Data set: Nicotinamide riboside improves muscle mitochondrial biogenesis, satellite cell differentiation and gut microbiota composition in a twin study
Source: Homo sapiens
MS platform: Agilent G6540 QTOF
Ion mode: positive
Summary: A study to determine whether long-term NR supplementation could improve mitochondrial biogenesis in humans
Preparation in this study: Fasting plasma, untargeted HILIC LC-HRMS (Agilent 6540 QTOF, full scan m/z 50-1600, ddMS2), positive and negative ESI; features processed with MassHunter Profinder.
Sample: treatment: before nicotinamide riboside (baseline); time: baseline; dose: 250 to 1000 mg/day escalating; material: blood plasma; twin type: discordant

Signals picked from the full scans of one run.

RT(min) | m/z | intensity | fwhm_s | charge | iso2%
7.93 | 103.050 | 4.3e2 | 23 | - | -
7.94 | 105.954 | 1.4e3 | 13 | - | -
7.94 | 262.887 | 5.8e2 | 5 | - | -
7.94 | 284.914 | 5.3e2 | 2 | - | -
7.94 | 137.071 | 4.7e2 | 18 | - | -
7.94 | 139.049 | 4.2e2 | 5 | - | -
7.95 | 382.881 | 1.6e3 | 4 | - | -
7.95 | 366.911 | 1.4e3 | 4 | - | -
7.95 | 308.914 | 1.1e3 | 4 | - | -
7.95 | 675.676 | 8.4e2 | 4 | - | -
7.95 | 276.964 | 7.8e2 | 3 | - | -
7.95 | 384.402 | 5.9e2 | 8 | - | -
7.95 | 235.093 | 5.9e2 | 3 | - | -
7.95 | 146.082 | 4.5e2 | 5 | - | -
7.95 | 371.863 | 4.1e2 | 4 | - | -
7.96 | 142.939 | 1.1e3 | 4 | - | -
7.96 | 263.088 | 1.1e3 | 4 | - | -
7.96 | 147.079 | 5.0e2 | 5 | - | -
7.96 | 350.934 | 4.9e2 | 3 | - | -
7.96 | 236.948 | 4.9e2 | 7 | - | -
7.96 | 346.011 | 4.4e2 | 6 | - | -
7.96 | 312.326 | 4.0e2 | 31 | - | -
7.97 | 234.948 | 7.0e2 | 10 | - | -
7.97 | 168.122 | 5.2e2 | 4 | - | -
7.98 | 272.232 | 4.0e2 | 17 | - | -
7.99 | 239.149 | 5.4e2 | 13 | - | -
8.00 | 600.469 | 4.5e2 | 19 | - | -
8.01 | 225.131 | 5.8e2 | 11 | - | -
8.02 | 244.191 | 8.5e2 | 29 | - | -
8.02 | 181.169 | 5.1e2 | 9 | - | -
8.02 | 369.382 | 4.1e2 | 42 | - | -
8.02 | 419.312 | 4.0e2 | 4 | - | -
8.03 | 308.293 | 7.0e2 | 13 | - | -
8.03 | 195.185 | 5.9e2 | 23 | - | -
8.03 | 111.055 | 4.6e2 | 25 | - | -
8.03 | 413.268 | 4.2e2 | 3 | - | -
8.04 | 237.232 | 6.2e2 | 32 | - | -
8.04 | 114.055 | 4.7e2 | 18 | - | -
8.04 | 364.338 | 4.3e2 | 9 | - | -
8.04 | 346.007 | 4.1e2 | 7 | - | -
8.05 | 584.470 | 4.4e2 | 10 | - | -
8.06 | 707.489 | 4.5e2 | 16 | - | -
8.06 | 90.935 | 4.4e2 | 8 | - | -
8.08 | 453.396 | 4.6e2 | 6 | - | -
8.08 | 211.086 | 4.2e2 | 9 | - | -
8.09 | 437.346 | 5.9e2 | 12 | - | -
8.11 | 218.976 | 7.1e2 | 8 | - | -
8.12 | 212.146 | 6.0e2 | 6 | - | -
8.12 | 408.372 | 4.8e2 | 6 | - | -
8.13 | 427.888 | 6.0e2 | 10 | - | -
8.13 | 307.914 | 5.9e2 | 4 | - | -
8.14 | 448.834 | 2.1e3 | 6 | - | -
8.14 | 474.835 | 1.5e3 | 4 | - | -
8.14 | 282.905 | 1.4e3 | 12 | - | -
8.14 | 323.931 | 9.3e2 | 15 | - | -
8.14 | 516.821 | 8.2e2 | 6 | - | -
8.14 | 604.794 | 7.6e2 | 4 | - | -
8.14 | 552.792 | 6.6e2 | 7 | - | -
8.14 | 412.861 | 5.7e2 | 3 | - | -
8.14 | 413.266 | 5.6e2 | 9 | - | -
8.15 | 84.959 | 1.7e3 | 6 | - | -
8.15 | 386.864 | 8.8e2 | 9 | - | -
8.15 | 245.917 | 6.1e2 | 6 | - | -
8.15 | 682.750 | 5.4e2 | 4 | - | -
8.15 | 112.039 | 4.8e2 | 9 | - | -
8.15 | 584.803 | 4.8e2 | 3 | - | -
8.16 | 318.877 | 2.0e3 | 9 | - | -
8.16 | 385.903 | 2.0e3 | 4 | - | -
8.16 | 344.876 | 2.0e3 | 4 | - | -
8.16 | 359.904 | 1.7e3 | 7 | - | -
8.16 | 578.791 | 9.0e2 | 5 | - | -
8.16 | 109.076 | 8.5e2 | 13 | - | -
8.16 | 129.103 | 6.5e2 | 15 | - | -
8.16 | 364.958 | 6.0e2 | 8 | - | -
8.16 | 422.838 | 4.6e2 | 4 | - | -
8.16 | 188.918 | 4.5e2 | 8 | - | -
8.16 | 453.889 | 3.9e2 | 7 | - | -
8.17 | 64.016 | 2.2e3 | 6 | - | -
8.17 | 212.143 | 5.6e2 | 5 | - | -
8.17 | 316.320 | 5.3e2 | 15 | - | -
8.18 | 226.159 | 6.5e2 | 17 | - | -
8.18 | 123.084 | 6.0e2 | 5 | - | -
8.19 | 384.348 | 6.6e2 | 7 | - | -
8.19 | 464.806 | 5.0e2 | 6 | - | -
8.19 | 600.464 | 4.2e2 | 21 | - | -
8.20 | 395.354 | 6.2e2 | 7 | - | -
8.20 | 307.909 | 5.7e2 | 10 | - | -
8.20 | 137.071 | 4.4e2 | 7 | - | -
8.20 | 489.857 | 3.9e2 | 7 | - | -
8.21 | 177.956 | 7.0e2 | 4 | - | -
8.21 | 225.132 | 6.9e2 | 12 | - | -
8.21 | 425.365 | 3.9e2 | 10 | - | -
8.22 | 537.531 | 4.4e2 | 5 | - | -
8.22 | 438.805 | 4.0e2 | 4 | - | -
8.22 | 312.324 | 3.9e2 | 3 | - | -
8.23 | 271.918 | 5.0e2 | 8 | - | -
8.23 | 90.935 | 4.7e2 | 9 | - | -
8.23 | 227.173 | 4.7e2 | 7 | - | -
8.23 | 247.913 | 4.4e2 | 7 | - | -
8.24 | 123.055 | 4.8e2 | 7 | - | -
8.25 | 193.973 | 7.8e2 | 21 | - | -
8.25 | 364.341 | 6.7e2 | 14 | - | -
8.25 | 199.130 | 6.4e2 | 4 | - | -
8.25 | 168.123 | 6.1e2 | 18 | - | -
8.25 | 226.180 | 4.7e2 | 10 | - | -
8.26 | 211.002 | 5.6e2 | 20 | - | -
8.26 | 266.222 | 5.5e2 | 17 | - | -
8.26 | 439.379 | 4.7e2 | 3 | - | -
8.27 | 218.979 | 6.3e2 | 12 | - | -
8.27 | 230.889 | 5.7e2 | 18 | - | -
8.27 | 239.149 | 4.8e2 | 21 | - | -
8.27 | 124.039 | 4.2e2 | 10 | - | -
8.27 | 261.960 | 4.0e2 | 7 | - | -
8.28 | 386.860 | 5.5e2 | 2 | - | -
8.28 | 336.320 | 5.5e2 | 9 | - | -
8.29 | 235.000 | 1.4e3 | 40 | - | -
8.29 | 157.170 | 4.5e2 | 20 | - | -
8.30 | 152.947 | 6.5e2 | 13 | - | -
8.30 | 229.199 | 5.5e2 | 13 | - | -
8.30 | 112.038 | 4.8e2 | 10 | - | -
8.30 | 454.853 | 4.5e2 | 8 | - | -
8.32 | 227.176 | 6.7e2 | 7 | - | -
8.32 | 142.096 | 4.1e2 | 3 | - | -
8.33 | 350.891 | 6.3e2 | 10 | - | -
8.34 | 103.049 | 3.9e2 | 37 | - | -
8.35 | 377.327 | 5.1e2 | 15 | - | -
8.35 | 483.408 | 4.7e2 | 13 | - | -
8.36 | 312.363 | 9.0e2 | 8 | - | -
8.36 | 193.142 | 7.8e2 | 14 | - | -
8.36 | 243.287 | 5.8e2 | 18 | - | -
8.36 | 195.185 | 5.6e2 | 26 | - | -
8.38 | 218.981 | 7.1e2 | 6 | - | -
8.38 | 336.325 | 5.3e2 | 7 | - | -
8.38 | 279.159 | 4.5e2 | 10 | - | -
8.38 | 393.290 | 4.4e2 | 5 | - | -
8.39 | 708.508 | 6.9e2 | 27 | - | -
8.39 | 538.537 | 5.4e2 | 10 | - | -
8.39 | 476.955 | 4.5e2 | 5 | - | -
8.40 | 378.980 | 1.4e3 | 4 | - | -
8.40 | 503.958 | 1.1e3 | 4 | - | -
8.41 | 395.356 | 4.1e2 | 29 | - | -
8.42 | 227.174 | 6.1e2 | 16 | - | -
8.43 | 284.295 | 7.9e2 | 34 | - | -
8.44 | 218.977 | 7.0e2 | 3 | - | -
8.44 | 147.983 | 4.4e2 | 6 | - | -
8.44 | 527.434 | 4.1e2 | 18 | - | -
8.45 | 168.016 | 4.4e2 | 4 | - | -
8.45 | 571.459 | 4.4e2 | 24 | - | -
8.45 | 165.113 | 4.1e2 | 6 | - | -
8.46 | 384.347 | 8.4e2 | 31 | - | -
8.46 | 145.985 | 5.1e2 | 21 | - | -
8.47 | 364.338 | 5.7e2 | 19 | - | -
8.47 | 123.055 | 4.7e2 | 13 | - | -
8.47 | 428.337 | 4.7e2 | 7 | - | -
8.47 | 226.181 | 4.0e2 | 7 | - | -
8.48 | 218.982 | 7.2e2 | 13 | - | -
8.48 | 181.135 | 4.7e2 | 5 | - | -
8.48 | 251.184 | 4.0e2 | 6 | - | -
8.50 | 271.916 | 5.9e2 | 45 | - | -
8.51 | 145.076 | 7.0e2 | 5 | - | -
8.51 | 556.438 | 5.7e2 | 4 | - | -
8.52 | 358.367 | 4.9e2 | 31 | - | -
8.52 | 261.960 | 3.9e2 | 13 | - | -
8.53 | 384.402 | 5.9e2 | 20 | - | -
8.53 | 212.145 | 5.4e2 | 24 | - | -
8.53 | 600.465 | 4.3e2 | 6 | - | -
8.54 | 129.102 | 5.4e2 | 13 | - | -
8.54 | 157.169 | 5.3e2 | 4 | - | -
8.54 | 239.149 | 5.1e2 | 17 | - | -
8.55 | 123.085 | 6.1e2 | 5 | - | -
8.55 | 157.133 | 4.2e2 | 9 | - | -
8.57 | 323.931 | 5.4e2 | 14 | - | -
8.57 | 439.386 | 4.5e2 | 6 | - | -
8.58 | 213.196 | 4.6e2 | 7 | - | -
8.58 | 675.674 | 4.4e2 | 9 | - | -
8.59 | 104.071 | 9.9e2 | 2 | - | -
8.59 | 340.350 | 4.3e2 | 12 | - | -
8.61 | 237.232 | 5.4e2 | 6 | - | -
8.61 | 177.956 | 5.0e2 | 7 | - | -
8.61 | 226.158 | 4.9e2 | 27 | - | -
8.62 | 105.954 | 1.3e3 | 26 | - | -
8.62 | 244.190 | 8.3e2 | 27 | - | -
8.64 | 229.199 | 5.6e2 | 10 | - | -
8.64 | 439.380 | 4.5e2 | 37 | - | -
8.65 | 208.132 | 6.3e2 | 17 | - | -
8.65 | 139.049 | 4.0e2 | 10 | - | -
8.66 | 214.179 | 4.2e2 | 7 | - | -
8.67 | 600.468 | 5.8e2 | 34 | - | -
8.69 | 336.324 | 5.8e2 | 15 | - | -
8.70 | 272.232 | 4.4e2 | 29 | - | -
8.70 | 364.343 | 4.4e2 | 11 | - | -
8.70 | 239.081 | 4.2e2 | 10 | - | -
8.71 | 123.055 | 4.0e2 | 9 | - | -
8.72 | 172.955 | 6.8e2 | 3 | - | -
8.73 | 350.323 | 6.4e2 | 8 | - | -
8.73 | 393.291 | 4.7e2 | 8 | - | -
8.74 | 422.326 | 6.2e2 | 9 | - | -
8.74 | 157.170 | 5.8e2 | 9 | - | -
8.75 | 350.328 | 7.9e2 | 15 | - | -
8.75 | 226.180 | 5.1e2 | 12 | - | -
